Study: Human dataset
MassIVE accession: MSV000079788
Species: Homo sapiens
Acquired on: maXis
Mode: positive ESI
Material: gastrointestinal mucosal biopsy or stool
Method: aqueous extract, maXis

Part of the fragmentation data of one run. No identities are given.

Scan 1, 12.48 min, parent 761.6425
mz,intensity
125.0092,3
184.0882,100
185.0905,7
761.6378,29

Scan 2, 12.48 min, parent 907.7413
mz,intensity
120.0949,3
128.0676,2
129.1135,3
148.0091,2
158.9769,2
197.2372,2
203.1349,2
233.1946,2
257.2627,2
258.2648,2
283.0426,6
306.0039,5
313.2426,2
328.2257,2
336.2950,2
392.3788,3
415.3224,2
421.3397,3
426.7471,2
471.1006,2
494.1658,2
520.4545,2
521.6841,3
527.7996,2
529.7469,2
532.4268,2
547.3499,2
627.5817,2
630.5831,2
712.1417,2
727.0295,2
728.9464,2
772.7941,2
773.3523,2
890.5497,2
907.7435,100

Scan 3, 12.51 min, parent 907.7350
mz,intensity
117.0977,1
131.1121,1
158.9776,2
198.2499,2
244.1489,1
257.2661,3
273.2779,1
283.0432,2
284.8265,2
290.1755,2
293.1221,1
306.0073,2
306.0374,1
352.2014,1
442.3394,2
447.7953,2
456.7277,1
525.1171,2
565.7645,2
576.4864,2
578.2298,1
670.3396,1
671.4415,1
733.4576,1
733.5438,1
744.4540,1
748.7232,1
837.2965,2
843.6530,1
886.3045,1
887.8972,1
903.6572,1
904.3744,1
904.7785,2
905.7310,1
907.7354,100

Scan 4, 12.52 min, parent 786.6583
mz,intensity
99.1232,2
116.9579,2
125.0091,3
135.0147,2
135.1233,2
152.0764,2
169.2084,3
179.1337,2
184.0864,100
185.0896,11
186.0900,3
247.9342,2
265.2733,4
301.2974,2
337.0612,2
339.3177,5
367.3351,2
382.3517,2
419.3548,3
471.7304,2
524.4129,2
603.5809,3
605.5936,11
620.2319,2
786.6607,8

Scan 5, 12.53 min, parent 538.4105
mz,intensity
136.0942,6
138.0468,5
155.0901,6
170.0656,6
175.0109,7
177.1263,5
178.1224,5
219.1178,6
221.1469,6
231.9623,5
235.0606,5
247.0874,6
257.2703,5
257.7107,5
263.2801,6
288.9785,5
289.1825,11
298.9918,5
299.9722,6
333.2051,10
353.0640,5
372.0517,5
399.2961,5
402.3524,5
405.7247,5
427.3203,5
438.1682,5
441.2449,8
447.4123,5
457.3563,6
475.1296,6
497.3162,18
505.3709,11
515.3956,5
535.3589,6
538.4099,100

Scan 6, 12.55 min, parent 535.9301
mz,intensity
129.1019,35
151.0128,34
155.9925,30
162.9176,33
172.0206,33
182.9190,31
199.1193,34
211.0515,31
213.0662,34
222.8438,44
230.9915,31
240.1223,30
248.2542,39
251.0023,30
256.9548,34
257.2225,41
269.1635,33
273.1766,31
274.1799,32
286.9815,38
288.9886,34
296.9799,30
307.1795,36
312.1818,31
313.2180,49
324.8033,34
331.2332,40
341.0145,32
345.1678,33
363.1941,55
371.7144,36
377.2383,38
377.3038,31
384.8824,33
497.3108,100
515.5174,33

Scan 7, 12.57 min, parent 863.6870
mz,intensity
105.0781,4
117.1021,4
197.2485,3
227.0759,3
237.1633,3
255.1398,5
265.2686,3
270.0590,3
284.0370,4
292.9672,3
296.8314,3
324.0024,3
353.1808,3
392.7185,4
396.0661,3
424.7953,3
478.3481,5
504.9260,3
519.9414,3
535.2919,3
537.2068,4
538.2900,3
554.2795,4
605.5878,5
606.6035,4
607.6909,4
667.5074,3
684.5869,3
693.1954,3
695.5316,3
712.1221,3
730.5889,3
745.2710,3
760.1046,3
816.5212,3
863.6907,100

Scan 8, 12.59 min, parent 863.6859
mz,intensity
168.0478,2
184.0873,3
190.9092,3
195.2151,2
203.0635,2
208.0067,2
247.0628,2
252.2830,3
258.0205,2
283.0383,3
292.9153,2
305.2665,3
357.0717,3
398.2476,2
404.0363,2
404.4440,3
404.7639,2
443.1640,3
454.1389,2
481.2622,2
522.0587,3
522.5356,3
528.9805,3
540.5090,2
542.5131,3
545.3259,2
605.6093,3
660.6953,2
666.5226,2
675.8024,2
713.0962,2
739.0789,3
769.6735,3
860.5089,3
861.4362,3
863.6881,100

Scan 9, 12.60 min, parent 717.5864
mz,intensity
182.9063,6
184.0837,29
184.8984,5
185.0860,7
186.0815,6
195.0929,4
243.8582,5
247.1805,7
256.7194,6
271.0358,4
279.0697,5
285.8279,6
295.2059,7
301.0130,6
304.1353,5
361.9980,5
363.1449,6
369.7469,5
396.3379,6
427.8146,6
437.0034,5
446.2939,5
446.7476,5
455.6949,6
489.7857,5
509.1766,5
536.5327,5
538.5451,5
554.8507,6
576.0593,5
597.6704,5
609.0814,5
634.4983,5
687.6462,5
714.6470,5
717.5837,100

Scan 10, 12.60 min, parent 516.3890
mz,intensity
109.1076,9
133.0879,10
141.0226,9
144.0795,8
165.0974,8
165.9824,8
166.1002,10
172.9272,9
182.0524,10
184.0857,8
231.0282,8
239.1753,8
250.9902,8
251.0561,8
281.1656,13
289.1821,8
290.8504,9
307.1298,10
331.2391,10
333.1967,12
335.1337,9
361.1853,9
363.1928,8
364.1949,17
365.7481,10
372.2624,11
373.0644,7
374.0018,8
394.7881,8
399.3035,9
411.3411,9
435.7286,11
504.2813,7
513.4445,13
516.3937,100

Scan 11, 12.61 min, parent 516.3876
mz,intensity
113.1385,10
117.0924,20
133.9761,10
159.9699,10
162.0534,8
169.0378,11
169.1996,10
174.9080,10
175.0981,11
176.0719,11
184.8946,11
193.0620,10
204.8878,9
215.1365,10
251.1462,9
257.2597,11
259.9128,10
281.1674,8
304.9210,13
329.2229,10
331.2159,11
333.2045,26
337.2415,11
355.2615,12
363.1855,13
371.2599,9
381.7703,12
423.2729,9
427.3279,10
429.2895,10
449.7330,9
456.7920,10
505.3522,14
512.0350,10
513.4323,10
516.3844,100

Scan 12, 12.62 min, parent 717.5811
mz,intensity
162.9961,4
184.0825,52
185.0839,7
204.0720,4
209.0228,4
219.2171,5
223.1341,4
253.2802,6
254.2619,5
256.2786,5
261.9035,5
264.2701,5
264.2927,5
268.8395,5
281.3140,5
282.2939,7
308.3112,6
332.8395,5
357.1824,4
368.2288,8
396.8225,5
480.3746,4
494.3025,5
507.7887,5
524.9437,6
557.5713,6
576.5189,5
577.5598,4
604.6072,5
624.1971,4
640.2508,4
655.1492,5
697.3719,6
707.2333,5
715.7806,5
717.5809,100

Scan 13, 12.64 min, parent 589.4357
mz,intensity
82.9162,5
127.1510,5
133.0961,7
138.9473,5
141.0948,5
158.9656,5
184.8983,6
213.9425,5
224.2517,5
262.0093,7
267.2835,5
268.8391,7
290.1301,5
294.1733,6
301.1600,6
318.9559,5
319.3075,5
331.1838,5
331.2308,5
334.2113,6
341.0671,5
351.2671,5
365.3199,5
377.2238,7
391.2504,5
425.7829,5
429.3177,5
443.3142,5
503.3542,6
504.6573,5
523.5321,5
545.8281,6
555.8867,5
565.3232,6
587.4594,6
589.4374,100

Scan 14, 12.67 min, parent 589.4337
mz,intensity
133.0887,16
136.0703,8
169.0446,8
169.1067,8
171.1081,9
184.8944,14
187.8815,14
198.2380,8
208.9240,10
230.9954,8
273.1312,8
279.0068,8
289.1716,8
312.8742,7
320.9850,8
321.2521,8
333.2055,10
337.1855,7
351.6719,10
365.2272,9
370.4349,9
375.2134,8
377.3225,9
385.2796,9
447.2848,7
474.3310,7
476.1991,9
517.4305,8
520.2831,8
525.2734,8
563.3979,9
564.3992,8
570.4749,8
586.0673,15
587.4417,8
589.4362,100

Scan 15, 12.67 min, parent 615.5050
mz,intensity
133.0933,6
137.0995,6
153.0979,7
155.1585,6
177.0906,7
178.0707,6
186.1337,6
264.2770,7
264.8894,6
279.0666,6
287.3087,7
291.2372,6
315.2027,7
324.3342,8
331.9643,6
335.1264,7
348.8817,6
357.2443,6
362.8833,6
398.2392,7
415.1066,6
433.2294,7
447.8904,7
470.3133,6
477.1926,7
478.3048,8
502.7146,6
510.6837,7
518.3986,8
557.1664,6
557.2117,7
558.1880,9
596.8995,6
607.4960,8
611.9545,8
615.5064,100

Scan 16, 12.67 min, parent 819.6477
mz,intensity
98.9894,4
109.1043,5
158.9951,5
165.1671,5
184.0822,25
184.1295,5
185.0835,10
187.0134,4
233.0180,4
251.1575,5
263.8100,6
265.1354,4
267.2889,6
268.8185,4
304.8604,4
319.1677,6
329.3005,4
342.0356,4
347.7983,5
352.2872,9
369.3530,8
387.2252,5
387.7612,5
483.7195,5
484.7824,5
571.2823,6
577.2128,5
624.3278,5
631.6023,5
633.6055,6
634.6065,8
663.2758,5
694.5417,5
758.6914,5
818.0552,5
819.6500,100

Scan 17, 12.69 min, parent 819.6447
mz,intensity
90.9799,3
118.0979,3
133.0881,4
151.0161,3
184.0794,27
184.1232,4
185.0847,5
186.0865,3
197.0884,4
203.0433,3
205.0906,3
274.1690,3
284.8261,3
285.2792,3
296.9079,3
301.2186,4
308.2732,3
316.2007,3
352.3058,3
382.3376,3
385.2975,4
402.0545,3
427.9641,3
463.2507,3
479.1724,3
484.3994,3
507.9537,3
519.2725,3
542.5681,4
605.7991,3
633.6072,8
634.6044,6
639.5101,3
727.4513,3
743.7435,3
819.6457,100

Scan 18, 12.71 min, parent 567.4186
mz,intensity
117.0956,7
153.1586,9
167.1161,8
175.0719,8
184.0045,7
185.0117,8
188.1068,8
233.9207,9
241.9181,8
243.9164,8
250.9767,8
268.1137,7
286.7348,8
287.1624,9
298.9975,13
345.0330,10
345.2102,7
350.2067,7
350.7277,15
365.1191,9
372.1299,7
377.2344,7
377.3091,7
382.8547,8
393.0538,8
402.0984,9
405.1174,10
409.2891,9
414.2950,7
443.3354,10
446.7404,9
500.7397,7
563.3861,13
564.5118,8
565.3135,8
567.4144,100

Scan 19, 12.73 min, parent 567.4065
mz,intensity
113.1329,13
123.1161,7
133.0876,13
144.0790,9
164.9663,8
183.0395,9
184.0790,7
184.8944,7
192.8794,7
217.1405,9
223.0769,7
225.1152,8
233.1912,10
279.2422,7
283.1154,7
284.8270,7
286.2781,10
288.9717,7
289.1647,13
300.0201,7
302.9884,7
303.9995,8
311.9705,8
317.3582,9
331.2300,8
335.0015,7
335.0486,8
335.8024,7
341.1967,8
392.3722,8
399.2754,7
447.3022,8
520.9367,7
559.4099,7
564.3832,9
567.4077,100

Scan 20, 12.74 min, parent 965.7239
mz,intensity
162.1218,5
184.0709,4
187.0793,4
198.9837,4
206.0583,5
256.0386,4
258.2555,4
285.2834,3
298.8437,4
305.9887,4
323.2280,4
329.8191,5
364.3259,4
374.9153,4
387.2624,4
389.3384,3
446.7104,3
463.1044,4
488.3306,4
508.4677,4
509.2300,4
516.1974,4
574.4941,4
583.0057,5
616.3857,5
622.9719,4
636.9612,4
661.1465,5
673.0781,4
754.1075,4
798.6053,4
821.9622,4
833.9506,4
845.0836,5
878.5483,4
965.7293,100

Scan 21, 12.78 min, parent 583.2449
mz,intensity
138.0628,4
140.9931,4
147.0495,4
165.0905,4
172.0062,4
184.8852,6
185.8893,4
211.0692,4
221.2061,4
233.1412,6
234.1226,4
255.1406,5
283.0534,4
302.8309,5
333.8435,4
343.1250,4
355.7470,4
359.1519,4
362.8076,5
393.9921,6
399.2787,4
416.0378,5
437.4088,4
441.4048,4
473.6670,5
474.1387,4
481.2768,4
494.7132,4
494.7751,4
496.0803,5
507.3671,7
545.0291,4
558.0234,5
572.2579,5
577.1470,4
583.2463,100

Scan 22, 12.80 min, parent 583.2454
mz,intensity
99.0477,7
110.0748,6
151.0170,7
157.9841,5
190.9039,6
202.0252,7
236.9138,7
254.8013,6
264.9880,8
265.2760,7
271.9348,6
280.9572,6
282.8156,7
320.1494,7
329.2422,7
335.0578,7
337.1860,9
350.2273,6
350.8376,6
357.7481,6
376.9904,8
377.2529,7
384.7918,6
385.1741,6
413.2531,7
445.1505,8
475.9974,6
487.3837,6
522.8000,6
555.5486,8
558.0262,8
558.0956,7
563.2684,6
563.3768,6
581.1175,9
583.2468,100

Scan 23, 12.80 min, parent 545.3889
mz,intensity
123.1132,9
124.0833,8
133.0856,11
145.0772,9
159.9716,8
160.9713,10
163.0384,7
184.0733,14
184.8906,15
196.2247,8
202.0337,8
221.1470,9
230.8735,8
241.1549,7
242.8742,7
249.2349,8
264.9944,8
281.0805,9
301.1590,11
301.2763,8
325.8007,8
333.1949,11
380.9646,8
383.3038,10
400.1848,9
400.2803,8
418.2464,7
420.7322,8
421.9172,15
438.1034,8
455.9792,8
467.8104,10
485.4373,8
494.0123,11
526.1459,12
545.3882,100

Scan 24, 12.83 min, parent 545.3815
mz,intensity
91.0542,12
136.0598,7
146.9851,7
157.0118,8
175.9975,7
185.0803,10
187.0760,9
188.1160,7
213.0463,7
213.2178,9
243.1749,7
273.1621,7
284.8085,8
289.1726,8
302.1013,7
310.1664,7
313.1913,7
316.0013,8
325.0509,7
331.2114,9
390.2575,8
391.2752,10
397.7303,9
401.2549,7
409.9976,7
417.2622,8
423.9396,8
439.7889,7
443.7077,7
447.2888,7
448.3759,9
478.3407,10
497.1198,7
542.3297,10
543.4271,7
545.3822,100

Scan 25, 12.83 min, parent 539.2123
mz,intensity
97.0977,7
118.9829,9
125.0135,9
125.0336,13
171.0410,13
171.1658,7
177.1491,9
221.1414,8
231.0550,8
248.8586,11
290.9872,9
299.9860,8
302.2671,8
308.3235,8
313.1539,8
314.0045,8
317.1415,10
359.2040,8
377.0322,8
386.9621,8
389.3353,8
395.0313,9
404.4141,8
410.0298,10
413.2751,8
441.2165,10
450.9767,8
465.2930,8
484.8491,14
497.2738,16
499.2050,8
536.3274,8
537.2451,8
537.3114,14
537.6414,8
539.2125,100

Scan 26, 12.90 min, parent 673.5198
mz,intensity
99.0801,7
109.1038,10
136.1155,8
182.8668,7
210.8935,7
222.0587,7
237.0059,9
264.2670,9
284.8220,6
301.1382,7
310.2084,8
317.9088,7
330.2357,6
338.2006,7
350.1264,8
365.0596,11
370.7404,7
386.7276,6
388.7475,7
403.8068,7
406.0668,7
406.8242,9
413.3855,6
425.8614,7
454.6906,9
477.0722,7
501.1655,8
503.1477,8
512.5141,8
519.1414,8
606.9654,7
621.0175,7
669.9576,12
670.4700,7
670.7578,7
673.5179,100

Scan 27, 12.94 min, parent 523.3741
mz,intensity
119.0013,28
124.0965,23
142.9395,21
144.0778,29
158.8669,22
175.1273,22
184.0723,21
190.9034,22
194.9565,24
203.9135,23
215.0581,21
215.1252,23
233.9061,20
237.0723,26
270.1604,23
272.9380,26
278.1248,22
280.9697,23
282.9647,39
293.2220,31
303.9796,21
329.3074,22
330.9688,25
355.0191,21
364.1710,21
386.0825,23
397.8213,23
411.3751,22
421.0916,30
424.7134,21
441.3201,22
447.2971,34
501.1883,24
501.2369,24
520.2700,23
523.3713,100

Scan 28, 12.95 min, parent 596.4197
mz,intensity
75.9783,16
117.9563,14
127.0768,16
139.1155,16
145.1008,13
158.9596,14
162.9085,13
170.1832,16
175.0090,15
177.1122,18
184.0774,13
184.8901,30
240.9783,23
272.8757,13
273.1713,13
282.2774,14
287.1609,15
290.1700,12
304.1460,18
340.2031,12
346.0280,13
350.9335,14
357.2285,13
358.2286,14
384.7362,14
404.2180,12
425.7912,18
443.2221,14
462.0658,15
469.3280,14
477.2807,13
505.2635,14
514.3470,13
542.5385,17
563.3753,13
596.4211,100

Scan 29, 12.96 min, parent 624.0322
mz,intensity
331.9518,2
393.9689,5
455.9871,3
475.9930,3
477.9879,6
540.0052,13
558.0146,5
622.0286,100
624.0339,2

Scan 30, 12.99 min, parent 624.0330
mz,intensity
393.9693,4
413.9742,2
415.9722,3
455.9861,3
475.9922,3
477.9870,7
540.0046,13
541.0078,2
558.0129,4
622.0286,100
624.0322,2
